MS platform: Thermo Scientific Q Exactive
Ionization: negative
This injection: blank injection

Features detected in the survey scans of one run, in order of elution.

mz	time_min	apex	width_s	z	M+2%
95.010	16.50	7.3e4	3	-	-
116.983	16.50	2.5e4	60	-	-
155.064	16.50	5.1e4	3	-	-
78.982	16.50	3.7e4	3	-	-
392.857	16.50	2.9e4	24	-	-
331.901	16.50	2.1e4	23	-	-
91.030	16.51	7.3e4	1	-	-
237.942	16.51	4.9e4	51	-	-
256.910	16.51	3.0e4	34	-	-
178.963	16.52	2.2e4	10	-	-
105.955	16.53	2.7e4	3	-	-
330.901	16.53	1.0e5	34	-	-
117.004	16.53	4.5e4	4	-	-
98.949	16.54	2.7e4	76	-	-
348.912	16.54	8.6e4	27	-	-
192.955	16.54	2.5e4	17	-	-
312.891	16.55	6.6e4	34	-	-
91.030	16.55	8.2e4	3	-	-
95.010	16.56	7.6e4	3	-	-
270.925	16.57	2.3e4	28	-	-
253.924	16.57	3.7e4	35	-	-
201.113	16.58	2.2e4	12	-	-
158.046	16.58	2.2e4	167	-	-
136.051	16.59	3.2e4	13	-	-
95.976	16.59	3.0e4	33	-	-
408.879	16.60	2.7e4	19	-	-
222.098	16.60	2.3e4	54	-	-
338.916	16.60	2.2e4	31	-	-
94.951	16.61	7.1e4	11	-	-
118.994	16.61	5.6e4	11	-	-
154.941	16.61	5.2e4	10	-	-
140.964	16.61	5.2e4	11	-	-
78.937	16.61	3.5e4	12	-	-
426.889	16.61	2.7e4	20	-	-
105.955	16.61	2.5e4	7	-	-
97.000	16.62	1.6e5	2	-	-
91.030	16.63	8.7e4	4	-	-
95.011	16.65	8.3e4	5	-	-
119.077	16.65	6.0e4	3	-	-
117.004	16.65	5.1e4	7	-	-
